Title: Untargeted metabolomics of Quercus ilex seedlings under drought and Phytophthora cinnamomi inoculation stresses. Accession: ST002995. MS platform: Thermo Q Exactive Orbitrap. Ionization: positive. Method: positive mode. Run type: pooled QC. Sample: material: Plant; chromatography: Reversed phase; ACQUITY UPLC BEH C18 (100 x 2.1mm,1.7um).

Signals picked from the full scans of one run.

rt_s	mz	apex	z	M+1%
372	560.269	5.2e6	1	31
372	135.080	5.1e6	-	-
372	329.159	3.8e6	1	20
372	199.096	3.7e6	-	-
372	260.185	2.4e6	-	-
372	477.211	2.3e6	-	-
372	283.048	2.3e6	-	-
372	397.219	2.1e6	-	-
372	213.184	2.1e6	-	-
372	579.201	1.9e6	-	-
372	153.091	1.9e6	-	-
372	177.163	1.8e6	-	-
372	473.198	1.6e6	-	-
372	291.098	1.6e6	-	-
372	284.034	1.3e6	-	-
372	315.158	1.1e6	-	-
372	195.174	9.7e5	-	-
373	225.148	7.4e6	1	14
373	211.094	3.9e6	-	-
373	503.209	2.6e6	1	24
373	471.219	2.0e6	-	-
373	217.143	1.6e6	-	-
373	220.130	1.4e6	-	-
373	325.127	1.4e6	-	-
373	198.148	1.1e6	-	-
373	209.114	1.0e6	-	-
373	498.254	9.1e5	-	-
374	563.209	6.2e6	-	-
374	463.324	5.9e6	1	24
374	165.091	4.5e6	1	11
374	441.343	4.4e6	-	-
374	247.130	3.7e6	-	-
374	241.143	2.5e6	-	-
374	129.054	2.4e6	-	-
374	131.049	2.0e6	-	-
374	461.198	1.8e6	-	-
374	699.282	1.1e6	-	-
374	187.132	1.0e6	-	-
374	377.159	9.8e5	-	-
374	207.138	9.3e6	1	12
374	109.101	9.0e6	1	9
374	395.203	8.8e6	-	-
374	517.225	4.1e6	-	-
374	399.271	3.6e6	1	23
374	155.106	2.8e6	-	-
374	227.164	2.7e6	-	-
374	249.146	2.2e6	-	-
374	189.127	1.5e6	-	-
374	453.172	1.4e6	-	-
374	113.059	1.3e6	-	-
374	378.248	1.2e6	-	-
374	482.259	1.1e6	-	-
374	431.190	9.7e5	-	-
374	421.146	9.2e5	-	-
375	350.217	6.0e6	1	17
375	211.169	5.8e6	-	-
375	165.127	5.5e6	1	11
375	333.190	5.2e6	1	20
375	475.214	4.6e6	-	-
375	404.227	3.9e6	-	-
375	356.254	3.4e6	-	-
375	171.138	3.2e6	-	-
375	495.243	1.8e6	-	-
375	465.232	1.8e6	-	-
375	449.107	1.7e6	-	-
375	575.267	1.3e6	-	-
375	325.162	1.2e6	-	-
375	417.142	9.4e5	-	-
376	93.070	3.4e6	-	-
376	473.339	2.8e6	-	-
376	453.232	2.7e6	-	-
376	223.133	1.9e6	-	-
376	769.266	1.5e6	1	42
376	470.259	9.7e5	-	-
376	205.122	9.0e5	-	-
377	269.069	5.2e6	-	-
377	125.059	3.7e6	-	-
377	81.070	1.6e6	-	-
377	216.195	1.5e6	-	-
377	449.238	1.1e6	-	-
377	302.080	1.1e6	-	-
377	313.164	1.0e6	-	-
377	283.153	8.9e5	-	-
377	462.348	9.2e6	2	52
377	396.801	6.3e6	2	53
377	77.941	5.2e6	-	-
377	109.065	2.9e6	-	-
377	114.091	2.8e6	-	-
377	85.064	2.6e6	-	-
377	271.062	2.5e6	-	-
377	75.612	2.3e6	-	-
377	95.085	2.2e6	-	-
377	75.610	2.1e6	-	-
377	199.132	2.0e6	-	-
377	152.143	1.6e6	-	-
377	285.042	1.5e6	-	-
377	91.054	1.2e6	-	-
377	763.463	1.1e6	-	-
377	407.791	1.0e6	-	-
377	283.080	9.1e5	-	-
377	85.189	9.0e5	-	-
377	287.116	9.0e5	-	-
377	395.170	8.8e5	-	-
378	255.090	5.9e6	1	11
378	77.943	5.5e6	-	-
378	419.169	5.3e6	1	23
378	93.070	5.3e6	-	-
378	366.714	4.5e6	-	-
378	382.728	3.5e6	2	55
378	724.568	2.7e6	1	40
378	78.054	2.1e6	-	-
378	717.466	2.0e6	1	52
378	78.053	1.9e6	-	-
378	331.253	1.5e6	-	-
378	205.086	1.3e6	-	-
378	371.215	1.2e6	-	-
378	361.228	9.9e5	-	-
379	401.159	8.0e6	1	26
379	253.143	5.6e6	-	-
379	306.191	4.4e6	-	-
379	170.154	4.2e6	1	11
379	271.153	3.5e6	-	-
379	167.143	3.3e6	-	-
379	265.107	3.1e6	-	-
379	441.151	3.1e6	-	-
379	75.499	2.9e6	-	-
379	235.132	1.9e6	-	-
379	239.164	1.5e6	-	-
379	217.122	1.1e6	-	-
379	287.236	1.0e6	-	-
380	491.117	4.4e6	-	-
380	97.065	3.1e6	-	-
380	371.206	1.5e6	-	-
380	287.054	1.1e6	-	-
381	191.143	4.6e6	1	14
381	669.272	2.4e6	-	-
381	433.206	1.6e6	1	20
381	513.099	1.6e6	-	-
381	657.250	1.3e6	-	-
381	521.198	1.2e6	1	25
381	471.219	4.9e6	1	20
381	202.143	4.6e6	-	-
381	389.159	4.6e6	1	22
381	447.183	4.0e6	1	19
381	413.214	2.9e6	-	-
381	247.130	2.8e6	-	-
381	241.143	2.7e6	-	-
381	371.148	2.3e6	1	26
381	731.503	2.3e6	-	-
381	123.080	1.8e6	-	-
381	567.204	1.5e6	-	-
381	242.175	1.3e6	-	-
381	411.141	1.1e6	-	-
381	409.185	1.0e6	-	-
382	399.271	6.4e6	-	-
382	489.230	3.8e6	1	22
382	595.235	2.9e6	1	32
382	323.257	2.8e6	-	-
382	515.245	2.0e6	-	-
382	339.251	1.7e6	2	35
382	407.169	1.3e6	-	-
382	429.151	1.3e6	-	-
382	590.280	1.3e6	-	-
382	385.182	1.2e6	-	-
383	211.169	7.5e6	1	14
383	251.161	5.2e6	1	12
383	473.198	4.0e6	-	-
383	511.141	2.4e6	-	-
383	129.054	2.2e6	-	-
383	509.162	2.1e6	-	-
383	506.186	2.1e6	-	-
383	145.086	2.1e6	-	-
383	335.133	1.9e6	-	-
383	267.156	1.8e6	-	-
383	209.115	1.6e6	-	-
383	183.138	1.4e6	-	-
383	341.138	1.3e6	-	-
383	191.091	1.0e6	-	-
383	349.149	9.8e5	-	-
384	639.240	3.0e6	-	-
384	211.130	2.6e6	-	-
384	523.178	1.6e6	1	24
384	528.279	1.0e6	-	-
384	357.188	9.6e5	-	-
385	247.094	9.0e6	1	11
385	229.085	5.4e6	-	-
385	509.258	3.8e6	-	-
385	526.285	2.3e6	-	-
385	415.172	2.2e6	-	-
385	399.235	1.7e6	-	-
385	162.991	1.6e6	-	-
385	597.212	1.5e6	-	-
385	85.065	1.3e6	-	-
385	225.112	1.2e6	-	-
385	123.044	1.2e6	-	-
385	274.106	1.1e6	-	-
385	134.996	6.3e6	-	-
385	351.225	3.1e6	-	-
385	329.243	3.0e6	-	-
385	397.219	2.7e6	-	-
385	185.117	2.5e6	-	-
385	213.184	2.0e6	-	-
385	195.174	1.7e6	-	-
385	111.080	1.6e6	-	-
386	427.193	4.7e6	1	19
386	611.138	3.6e6	1	27
386	502.227	2.4e6	-	-
386	633.120	1.4e6	-	-
386	599.138	1.0e6	-	-
387	227.164	7.2e6	1	14
387	609.229	6.6e6	1	33
387	359.148	5.2e6	1	19
387	244.190	5.1e6	-	-
387	240.156	4.4e6	-	-
387	491.117	4.2e6	1	27
387	172.133	3.3e6	-	-
387	513.099	2.7e6	-	-
387	491.188	2.7e6	1	27
387	361.164	2.7e6	-	-
387	272.221	2.5e6	-	-
387	406.243	2.0e6	-	-
387	186.148	1.9e6	-	-
387	371.206	1.5e6	-	-
387	486.232	1.0e6	-	-
387	153.091	1.0e6	-	-
388	529.881	6.3e6	2	69
388	518.890	6.0e6	2	62
388	537.193	4.9e6	1	24
388	503.245	2.2e6	1	25
388	399.141	1.9e6	-	-
388	377.159	1.7e6	-	-
388	524.248	1.7e6	-	-
388	345.169	1.5e6	-	-
388	327.158	1.5e6	-	-
388	366.211	1.5e6	-	-
388	457.204	1.3e6	-	-
388	545.220	1.3e6	-	-
389	183.101	8.2e6	1	10
389	109.101	7.2e6	-	-
389	155.106	7.1e6	-	-
389	529.204	4.8e6	1	29
389	371.167	4.2e6	1	16
389	137.096	3.5e6	-	-
389	393.188	3.3e6	1	21
389	218.138	3.2e6	-	-
389	567.240	2.7e6	-	-
389	197.117	2.4e6	-	-
389	287.125	2.2e6	-	-
389	215.128	2.1e6	-	-
389	377.289	1.6e6	1	21
389	331.174	1.2e6	-	-
389	234.206	1.2e6	-	-
389	575.266	1.0e6	-	-
389	385.182	1.0e6	-	-
389	267.120	7.6e6	-	-
389	453.343	5.9e6	2	61
389	227.127	5.0e6	1	16
389	464.334	2.9e6	2	60
389	137.132	2.8e6	-	-
389	177.163	2.7e6	-	-
389	400.274	1.4e6	-	-
389	245.138	1.2e6	-	-
390	487.214	7.5e6	1	23
390	355.172	6.6e6	-	-
390	195.135	2.3e6	-	-
390	399.198	1.7e6	-	-
390	453.172	1.5e6	-	-
390	173.132	1.1e6	-	-
390	563.339	9.6e5	-	-
391	203.179	4.2e6	-	-
391	555.276	3.1e6	-	-
391	155.143	3.0e6	-	-
391	239.200	2.2e6	-	-
391	221.190	1.6e6	-	-
391	613.246	1.5e6	-	-
391	550.321	1.5e6	-	-
391	571.235	1.1e6	-	-
391	597.230	9.1e5	-	-
391	423.234	8.9e5	-	-
392	509.198	1.4e6	-	-
393	207.138	6.0e6	-	-
393	455.189	5.1e6	1	24
393	401.287	4.2e6	1	26
393	335.133	4.1e6	-	-
393	531.219	3.0e6	1	31
393	145.086	2.7e6	-	-
393	229.119	2.6e6	-	-
393	349.149	2.6e6	-	-
393	609.229	2.1e6	-	-
393	526.263	2.1e6	-	-
393	511.157	1.6e6	-	-
393	191.091	1.4e6	-	-
393	441.209	1.4e6	-	-
393	459.219	1.2e6	-	-
393	473.201	1.1e6	-	-
393	559.235	1.1e6	-	-
393	484.275	1.1e6	-	-
394	576.408	3.2e6	-	-
394	467.248	2.7e6	1	27
394	147.044	2.7e6	-	-
394	333.190	2.4e6	-	-
394	241.203	2.3e6	2	29
394	309.096	1.4e6	-	-
394	277.717	1.0e6	-	-
394	667.234	9.8e5	-	-
394	165.127	8.8e6	1	10
394	151.111	6.2e6	1	13
394	271.085	3.1e6	-	-
394	187.132	2.9e6	-	-
394	109.065	2.5e6	-	-
394	254.211	2.0e6	-	-
394	183.138	1.9e6	-	-
394	125.096	1.9e6	-	-
394	361.294	1.6e6	-	-
394	345.153	1.5e6	-	-
394	204.159	1.2e6	-	-
394	327.143	1.1e6	-	-
394	303.111	9.2e5	-	-
394	287.057	8.8e5	-	-
394	141.127	8.8e5	-	-
395	423.255	5.4e6	-	-
395	439.269	4.0e6	2	69
395	90.506	3.5e6	-	-
395	90.508	3.4e6	-	-
395	88.063	3.3e6	-	-
395	88.065	3.3e6	-	-
395	99.199	3.1e6	-	-
395	427.757	1.5e6	-	-
395	830.549	1.5e6	1	37
395	90.619	1.5e6	-	-
395	90.617	1.4e6	-	-
395	88.177	1.4e6	-	-
395	88.175	1.3e6	-	-
395	401.158	1.2e6	-	-
395	99.324	1.1e6	-	-
395	429.756	1.1e6	-	-
395	449.766	1.1e6	-	-
395	417.771	9.6e5	-	-
395	325.129	9.3e5	-	-
396	809.621	7.9e6	1	53
396	419.329	2.4e6	2	49
396	425.759	9.4e5	-	-
397	193.120	5.4e6	1	10
397	523.274	4.5e6	-	-
397	837.652	2.0e6	1	47
397	540.301	1.3e6	-	-
397	545.256	4.3e6	1	25
397	247.130	3.9e6	-	-
397	225.148	3.7e6	-	-
397	575.432	3.3e6	2	56
397	242.175	2.1e6	-	-
397	469.338	1.4e6	-	-
397	417.153	1.1e6	-	-
398	179.143	6.0e6	1	12
398	359.148	2.7e6	1	23
398	395.793	2.2e6	2	55
398	389.159	2.1e6	-	-
398	244.190	1.9e6	-	-
398	361.164	1.8e6	-	-
398	491.319	1.7e6	-	-
398	586.423	1.6e6	-	-
398	501.230	1.4e6	-	-
398	844.587	1.2e6	-	-
398	452.190	1.1e6	-	-
398	637.224	1.0e6	-	-
399	249.146	8.7e6	1	13
399	487.214	5.0e6	-	-
399	509.885	3.9e6	2	67
399	137.132	3.7e6	-	-
399	561.230	3.3e6	1	27
399	193.086	2.8e6	1	13
399	609.229	2.8e6	-	-
399	333.190	2.7e6	-	-
399	350.217	2.6e6	-	-
399	520.875	2.5e6	2	48
399	171.138	2.5e6	-	-
399	167.070	2.4e6	-	-
399	195.135	1.8e6	-	-
399	535.251	1.5e6	-	-
399	529.167	1.2e6	-	-
399	340.259	8.6e5	-	-
400	399.271	5.7e6	1	22
400	611.245	4.7e6	1	35
400	441.208	2.2e6	-	-
400	129.054	2.0e6	-	-
400	455.188	1.9e6	1	26
400	525.194	1.1e6	-	-
401	211.169	4.8e6	-	-
401	250.077	3.2e6	2	27
401	251.161	3.1e6	-	-
401	607.213	2.8e6	1	35
401	835.313	1.8e6	-	-
401	371.148	1.2e6	-	-
401	228.127	6.2e6	-	-
401	397.183	2.9e6	1	20
401	391.135	2.3e6	-	-
401	233.151	2.3e6	-	-
401	265.140	2.1e6	-	-
401	577.224	2.0e6	-	-
401	237.184	1.9e6	-	-
